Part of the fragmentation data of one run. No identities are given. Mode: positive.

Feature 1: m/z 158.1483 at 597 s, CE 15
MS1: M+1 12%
84.9540 = 800
130.0616 = 467
158.1488 = 1000

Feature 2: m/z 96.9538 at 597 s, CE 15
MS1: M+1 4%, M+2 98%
60.7524 = 1000

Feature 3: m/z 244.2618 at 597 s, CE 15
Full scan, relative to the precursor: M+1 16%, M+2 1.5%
60.0421 = 417
114.9394 = 238
117.0660 = 226
133.0839 = 548
140.8882 = 202
149.0861 = 226
153.9330 = 226
157.0582 = 167
160.9068 = 286
163.9678 = 345
172.0763 = 298
175.9078 = 274
207.0346 = 464
226.2546 = 298
244.2623 = 1000

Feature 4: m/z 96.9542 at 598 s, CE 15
66.2737 = 365
73.1174 = 1000

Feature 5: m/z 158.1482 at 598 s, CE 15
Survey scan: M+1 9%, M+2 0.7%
106.0685 = 660
117.0602 = 340
127.9699 = 620
128.0541 = 1000

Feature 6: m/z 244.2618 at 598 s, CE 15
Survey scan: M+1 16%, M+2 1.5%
95.0801 = 308
119.0804 = 418
130.0555 = 891
131.0845 = 382
156.0797 = 764
161.0565 = 673
184.9178 = 582
188.9025 = 291
219.0664 = 1000

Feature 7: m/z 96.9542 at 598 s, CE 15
62.3554 = 1000

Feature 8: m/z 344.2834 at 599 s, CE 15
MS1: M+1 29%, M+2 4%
84.0734 = 17
85.0212 = 436
86.0244 = 15
95.0787 = 16
144.0958 = 76
183.1695 = 25
285.2054 = 107
286.2083 = 21
344.2822 = 1000

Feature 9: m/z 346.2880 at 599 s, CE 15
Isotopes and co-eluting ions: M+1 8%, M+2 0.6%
85.0213 = 1000
85.0772 = 46
86.0253 = 242
87.0257 = 94
144.0963 = 155
145.1007 = 104
285.2076 = 40
286.2113 = 219
287.2136 = 43
346.2891 = 693

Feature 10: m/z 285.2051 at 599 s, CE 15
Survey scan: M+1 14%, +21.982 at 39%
64.9589 = 163
85.0214 = 1000
85.0554 = 103
86.0268 = 109
94.0467 = 133
109.0954 = 82
111.0032 = 73
134.0260 = 70
168.0763 = 127
169.8586 = 94
215.0134 = 175
215.0557 = 48
253.1003 = 100
269.0983 = 85
280.7365 = 124
285.2042 = 51

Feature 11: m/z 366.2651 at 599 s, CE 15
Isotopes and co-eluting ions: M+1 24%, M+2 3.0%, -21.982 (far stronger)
105.0614 = 66
107.0024 = 238
131.0809 = 108
138.9980 = 136
146.9867 = 129
148.1020 = 66
151.9996 = 80
163.0776 = 52
164.9970 = 157
174.1538 = 115
204.9390 = 56
216.8304 = 59
235.0776 = 126
239.1298 = 80
239.2749 = 136
242.8599 = 63
277.7102 = 115
299.9760 = 108
307.1550 = 66
307.1876 = 1000
308.1938 = 220
308.2002 = 203
309.0097 = 52
309.1843 = 129
311.2013 = 101
321.8245 = 105
324.9768 = 108
337.0221 = 77

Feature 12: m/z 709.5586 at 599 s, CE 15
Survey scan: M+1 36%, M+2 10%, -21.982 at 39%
307.1888 = 1000
308.1939 = 182
366.2668 = 612
367.2676 = 92

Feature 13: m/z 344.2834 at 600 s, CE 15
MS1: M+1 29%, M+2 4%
84.0739 = 19
85.0214 = 468
86.0246 = 20
95.0786 = 21
144.0960 = 105
183.1698 = 23
285.2065 = 137
286.2092 = 24
344.2839 = 1000

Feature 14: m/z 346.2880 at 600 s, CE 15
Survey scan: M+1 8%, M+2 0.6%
84.0733 = 47
85.0214 = 986
85.0953 = 38
86.0249 = 362
87.0258 = 115
95.0785 = 65
109.0952 = 41
123.1110 = 30
144.0957 = 249
145.0989 = 131
183.1693 = 51
184.1733 = 34
285.2055 = 43
286.2096 = 282
287.2093 = 60
287.2169 = 44
346.2882 = 1000

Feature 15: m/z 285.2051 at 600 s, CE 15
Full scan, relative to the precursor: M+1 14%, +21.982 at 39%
85.0211 = 1000
87.0273 = 46
95.0776 = 33
106.0803 = 89
109.0930 = 46
176.8525 = 54
185.0870 = 43
217.8808 = 30
222.0444 = 79
224.0866 = 46
227.1776 = 52
270.2791 = 30

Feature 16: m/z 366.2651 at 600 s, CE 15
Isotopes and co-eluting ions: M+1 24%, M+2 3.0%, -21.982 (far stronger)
97.0963 = 312
106.0667 = 172
190.8588 = 127
248.8264 = 116
260.7775 = 121
295.1573 = 185
307.1890 = 1000
308.1906 = 480
347.2012 = 110

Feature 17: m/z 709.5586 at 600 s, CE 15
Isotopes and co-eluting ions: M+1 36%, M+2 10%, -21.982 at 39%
307.1883 = 1000
308.1909 = 132
366.2653 = 598
367.2685 = 125
709.5603 = 56

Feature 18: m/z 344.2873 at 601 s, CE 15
84.0737 = 18
85.0213 = 530
86.0246 = 20
95.0784 = 17
109.0941 = 18
144.0961 = 115
183.1700 = 26
285.2059 = 162
286.2095 = 26
344.2838 = 1000

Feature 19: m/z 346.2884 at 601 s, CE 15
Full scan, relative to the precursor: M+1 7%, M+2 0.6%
84.0738 = 39
85.0214 = 1000
86.0248 = 355
87.0262 = 81
95.0786 = 38
96.0812 = 31
109.0948 = 32
144.0960 = 161
145.0998 = 114
184.1737 = 58
285.2058 = 43
286.2103 = 279
287.2119 = 86
346.2892 = 836

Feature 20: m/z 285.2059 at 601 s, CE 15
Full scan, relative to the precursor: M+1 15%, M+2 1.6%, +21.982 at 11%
68.9159 = 33
72.0824 = 44
84.9862 = 41
85.0212 = 1000
86.0243 = 42
126.9992 = 43
130.0310 = 37
204.1443 = 31
270.2751 = 33

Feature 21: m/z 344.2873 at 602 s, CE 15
84.0739 = 20
85.0214 = 533
86.0247 = 21
95.0787 = 20
109.0943 = 16
144.0960 = 120
183.1696 = 27
285.2061 = 167
286.2095 = 28
344.2841 = 1000

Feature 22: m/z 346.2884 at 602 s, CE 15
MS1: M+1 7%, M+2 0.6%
84.0737 = 52
85.0214 = 1000
86.0249 = 319
87.0260 = 58
95.0792 = 56
96.0811 = 38
110.0980 = 35
144.0961 = 190
145.0994 = 98
146.1007 = 34
184.1721 = 39
285.2068 = 66
286.2088 = 254
287.2137 = 117
346.2883 = 866

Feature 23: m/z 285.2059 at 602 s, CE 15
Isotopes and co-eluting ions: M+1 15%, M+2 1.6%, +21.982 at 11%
85.0210 = 1000
109.0943 = 53
117.0808 = 35
199.1450 = 51

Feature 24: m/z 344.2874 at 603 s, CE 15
84.0738 = 19
85.0213 = 537
86.0248 = 20
95.0788 = 18
109.0944 = 18
144.0960 = 113
183.1695 = 27
285.2060 = 165
286.2097 = 25
344.2838 = 1000

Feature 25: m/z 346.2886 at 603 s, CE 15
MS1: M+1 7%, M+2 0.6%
85.0213 = 1000
86.0246 = 334
87.0261 = 64
95.0790 = 38
144.0960 = 192
145.0996 = 130
183.1695 = 37
285.2048 = 41
286.2088 = 316
287.2110 = 66
287.2161 = 31
346.2892 = 982

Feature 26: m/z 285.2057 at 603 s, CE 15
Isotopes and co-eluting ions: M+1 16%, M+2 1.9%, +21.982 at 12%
85.0211 = 1000
86.0232 = 33
170.0723 = 35
176.8540 = 37
216.1473 = 61

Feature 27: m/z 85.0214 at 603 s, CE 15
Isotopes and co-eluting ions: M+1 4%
79.2300 = 1000

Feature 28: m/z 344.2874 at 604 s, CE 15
84.0735 = 17
85.0213 = 480
86.0248 = 20
95.0786 = 18
109.0942 = 16
144.0959 = 97
183.1697 = 22
285.2057 = 149
286.2093 = 25
344.2833 = 1000

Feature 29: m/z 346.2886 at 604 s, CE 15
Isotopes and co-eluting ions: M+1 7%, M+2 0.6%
84.0740 = 66
85.0213 = 1000
85.0775 = 30
86.0249 = 280
87.0263 = 116
109.0949 = 32
144.0960 = 220
145.0982 = 122
184.1732 = 60
286.2084 = 287
287.2111 = 102
346.2885 = 791

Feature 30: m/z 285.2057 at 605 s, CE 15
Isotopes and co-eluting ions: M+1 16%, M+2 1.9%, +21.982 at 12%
85.0208 = 1000
86.0240 = 39
101.9434 = 42
120.9739 = 62
152.0099 = 157
153.0627 = 84
157.0839 = 177
157.8895 = 73
168.8630 = 92
171.1107 = 78
179.0294 = 62
196.1848 = 109
199.1263 = 42
201.0366 = 151
202.8535 = 56
213.1634 = 118

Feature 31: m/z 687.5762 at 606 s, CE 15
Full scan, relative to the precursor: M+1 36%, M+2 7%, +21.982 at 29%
85.0205 = 66
285.2071 = 37
344.2819 = 1000
345.2844 = 257

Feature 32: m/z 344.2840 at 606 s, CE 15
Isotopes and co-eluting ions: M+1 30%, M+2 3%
84.0739 = 13
85.0214 = 379
86.0248 = 20
95.0787 = 15
144.0957 = 68
183.1700 = 24
285.2059 = 109
286.2083 = 16
344.2828 = 1000

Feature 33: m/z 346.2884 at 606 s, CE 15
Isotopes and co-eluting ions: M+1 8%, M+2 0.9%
84.0719 = 71
85.0215 = 1000
86.0244 = 261
87.0253 = 76
144.0955 = 172
145.0988 = 206
283.9772 = 32
286.2056 = 128
286.2135 = 118
287.2105 = 108
342.1526 = 33
346.2910 = 820

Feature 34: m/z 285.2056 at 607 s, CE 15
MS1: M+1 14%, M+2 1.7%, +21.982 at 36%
85.0216 = 1000
85.1041 = 140
110.0620 = 179
131.0804 = 258
133.8853 = 170
140.8907 = 79
175.8557 = 131
180.0914 = 65
184.8547 = 114
186.0243 = 122
189.1968 = 74
192.0535 = 122
195.0297 = 402
196.8856 = 87
198.9098 = 118
201.9361 = 65
203.0725 = 183
204.8449 = 65
204.9368 = 79
214.1576 = 122
215.8883 = 65
227.1979 = 144
241.0684 = 83
242.0697 = 118
243.0632 = 109
243.8846 = 188
253.1083 = 118
280.0671 = 162

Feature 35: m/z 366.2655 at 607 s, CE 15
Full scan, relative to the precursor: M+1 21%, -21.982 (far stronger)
77.0310 = 177
107.0828 = 271
118.9868 = 171
157.0965 = 82
158.0170 = 200
165.1206 = 200
166.0789 = 177
175.1057 = 118
179.0321 = 194
191.1027 = 82
203.0905 = 347
211.9206 = 241
214.0158 = 229
225.1561 = 271
233.8326 = 106
235.1648 = 147
237.8642 = 141
239.1303 = 253
256.9583 = 206
273.1870 = 235
275.9883 = 282
289.8268 = 94
298.1217 = 212
307.1883 = 1000
308.1918 = 100
308.8233 = 418
327.2347 = 206
328.9982 = 153

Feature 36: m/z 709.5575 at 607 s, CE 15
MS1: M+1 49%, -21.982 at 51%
160.0641 = 104
246.1861 = 78
253.1493 = 49
266.7431 = 80
300.8018 = 76
307.0560 = 53
307.1877 = 1000
307.7982 = 44
307.8987 = 98
308.1883 = 124
308.1972 = 156
359.3914 = 44
366.2657 = 917
366.8349 = 73
367.2632 = 109
367.2718 = 76
367.3011 = 36
411.2362 = 44
480.5614 = 58
483.2292 = 71
513.1215 = 122
518.0641 = 47
546.9714 = 36
573.9607 = 38
574.9924 = 44
600.4036 = 73
608.4703 = 71
642.1154 = 44

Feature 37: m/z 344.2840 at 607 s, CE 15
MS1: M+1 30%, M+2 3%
84.0745 = 19
85.0212 = 437
86.0248 = 17
95.0775 = 15
109.0945 = 15
144.0956 = 94
183.1695 = 24
285.2057 = 125
286.2091 = 27
344.2819 = 1000

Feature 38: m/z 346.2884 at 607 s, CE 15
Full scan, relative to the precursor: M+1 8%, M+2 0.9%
81.0628 = 32
84.0742 = 89
85.0212 = 1000
85.0751 = 51
85.0931 = 36
86.0248 = 397
87.0252 = 41
95.0791 = 54
109.0926 = 59
115.0881 = 134
143.0854 = 31
144.0964 = 153
150.1040 = 82
165.0535 = 48
166.0262 = 57
184.1727 = 117
226.9855 = 38
285.2029 = 43
285.2092 = 133
286.2100 = 477
287.2096 = 139
288.2158 = 60
319.0933 = 33
346.2852 = 561
346.2923 = 243

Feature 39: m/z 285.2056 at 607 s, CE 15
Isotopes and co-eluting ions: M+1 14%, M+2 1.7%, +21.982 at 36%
85.0217 = 1000
95.0780 = 225
117.9501 = 360
157.0835 = 478
171.1157 = 126
176.8528 = 478
199.8141 = 306
207.1145 = 135
213.0404 = 378
214.0274 = 98
214.0334 = 163
240.9503 = 432
243.1757 = 207
243.2106 = 342

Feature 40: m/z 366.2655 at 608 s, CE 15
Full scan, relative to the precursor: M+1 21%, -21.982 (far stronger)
94.9760 = 763
115.0479 = 610
119.0765 = 254
146.0659 = 339
185.0557 = 1000
186.8631 = 390
189.8636 = 932
197.0542 = 424
199.0888 = 424
227.1452 = 390
242.8654 = 356
244.0454 = 373
251.0797 = 881
257.1411 = 254
267.9853 = 424
269.0735 = 508
279.8671 = 322
279.8985 = 915
296.9458 = 271
307.1896 = 881
308.1897 = 407
308.7885 = 271
309.1827 = 441
310.0070 = 491
311.2044 = 508
312.2089 = 881
321.2210 = 983

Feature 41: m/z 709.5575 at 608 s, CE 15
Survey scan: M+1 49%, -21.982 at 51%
133.0977 = 162
307.1810 = 221
307.1895 = 433
308.1909 = 84
324.1889 = 184
347.7547 = 123
360.0008 = 251
366.2659 = 1000
367.2630 = 134
367.3317 = 240
400.9217 = 106
442.6664 = 224
511.0125 = 246
603.6484 = 106
611.9476 = 84
649.0433 = 101
694.4239 = 101

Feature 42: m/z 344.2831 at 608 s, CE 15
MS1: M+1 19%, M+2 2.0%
85.0213 = 395
85.0936 = 12
86.0237 = 18
109.0951 = 14
144.0956 = 116
145.1014 = 12
183.1690 = 25
285.2052 = 92
286.2090 = 35
344.2826 = 1000

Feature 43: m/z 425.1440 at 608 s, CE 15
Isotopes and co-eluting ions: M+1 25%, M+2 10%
78.0279 = 18
83.0416 = 19
188.9244 = 29
196.9389 = 40
205.1198 = 31
235.9263 = 49
259.0139 = 28
259.8570 = 26
264.9947 = 105
305.0281 = 20
305.8051 = 17
309.0111 = 29
330.1784 = 21
337.0960 = 86
348.1300 = 67
351.0215 = 45
358.7987 = 36
359.3521 = 31
367.2650 = 21
389.4409 = 31
401.7497 = 20
410.1092 = 22
411.9829 = 29
414.6657 = 17
421.9544 = 17
425.1442 = 1000

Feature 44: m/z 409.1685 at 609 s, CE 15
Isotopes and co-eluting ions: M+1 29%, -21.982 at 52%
146.9872 = 9
188.8731 = 14
190.9824 = 9
196.8268 = 8
202.8877 = 15
203.1026 = 24
212.2714 = 12
223.1375 = 8
229.0809 = 22
244.1104 = 11
263.1582 = 15
266.1486 = 11
274.1271 = 14
278.1733 = 26
291.7436 = 9
317.1839 = 9
323.1608 = 8
338.3326 = 6
379.3236 = 6
384.0573 = 24
389.2285 = 12
409.1688 = 1000

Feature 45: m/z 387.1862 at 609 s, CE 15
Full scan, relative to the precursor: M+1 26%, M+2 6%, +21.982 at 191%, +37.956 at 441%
77.0310 = 330
79.0487 = 80
103.0472 = 91
105.0634 = 1000
142.8850 = 50
150.8841 = 57
172.8599 = 64
216.8260 = 57
219.0570 = 57
226.0836 = 109
245.0983 = 38
251.0885 = 70
257.8183 = 47
258.8046 = 40
259.1353 = 60
268.2602 = 65
275.1595 = 298
276.0513 = 75
304.1447 = 32
305.1111 = 92
311.8378 = 132
356.9512 = 48
363.7990 = 102
364.7937 = 70
367.8835 = 37

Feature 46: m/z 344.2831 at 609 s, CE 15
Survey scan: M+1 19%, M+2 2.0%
84.0733 = 18
85.0215 = 478
85.0953 = 15
95.0789 = 23
144.0959 = 60
183.1694 = 29
285.2061 = 134
344.2825 = 1000

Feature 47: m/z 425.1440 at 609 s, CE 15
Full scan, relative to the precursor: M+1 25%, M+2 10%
79.0487 = 20
96.9650 = 15
114.9454 = 48
184.1363 = 77
188.1032 = 15
198.8262 = 29
259.0013 = 23
267.0480 = 36
273.9042 = 13
278.2403 = 15
303.2176 = 13
304.7570 = 37
309.0074 = 20
326.2901 = 19
327.1462 = 19
338.1054 = 44
346.0245 = 47
425.1442 = 1000

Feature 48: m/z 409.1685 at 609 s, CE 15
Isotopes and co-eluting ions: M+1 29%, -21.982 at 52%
106.0467 = 28
155.9781 = 19
156.0886 = 9
165.0478 = 12
172.0705 = 17
250.8322 = 11
253.1083 = 14
256.8139 = 10
272.0646 = 20
278.0312 = 9
289.0983 = 22
290.1124 = 20
317.1659 = 13
326.0874 = 10
327.1535 = 20
351.0577 = 7
354.1248 = 13
369.2639 = 23
373.1313 = 8
405.1528 = 9
407.4225 = 7
409.1691 = 1000

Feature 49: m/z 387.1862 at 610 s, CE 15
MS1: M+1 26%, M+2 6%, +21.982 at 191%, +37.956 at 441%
77.0309 = 121
78.0349 = 50
79.0445 = 34
91.0468 = 33
103.0490 = 105
105.0633 = 1000
106.0690 = 281
119.0403 = 56
119.0436 = 214
179.8215 = 83
211.7937 = 46
219.0751 = 42
223.8461 = 32
225.1151 = 107
264.0916 = 83
265.1085 = 71
309.1534 = 36
316.9754 = 42
344.1033 = 83

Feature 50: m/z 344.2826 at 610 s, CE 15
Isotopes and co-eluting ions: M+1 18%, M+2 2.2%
81.0629 = 26
84.0742 = 15
85.0213 = 483
86.0233 = 15
95.0780 = 37
144.0967 = 100
183.1710 = 46
285.2038 = 74
286.2091 = 40
344.2823 = 1000

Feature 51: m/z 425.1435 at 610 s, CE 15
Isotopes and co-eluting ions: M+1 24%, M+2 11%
99.9586 = 168
122.0916 = 106
130.8642 = 50
141.1217 = 91
168.9731 = 43
168.9853 = 80
169.9982 = 43
218.1472 = 91
219.0953 = 60
226.0573 = 63
234.8232 = 54
264.0385 = 84
266.8473 = 54
268.2695 = 41
319.9997 = 58
325.7560 = 76
326.0204 = 117
336.1513 = 130
344.8831 = 69
345.0778 = 50
354.7758 = 52
356.9074 = 143
365.2931 = 54
369.7766 = 65
403.9821 = 84
404.0011 = 80
408.3641 = 67
425.1444 = 1000

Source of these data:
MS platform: Waters SYNAPT G2-S
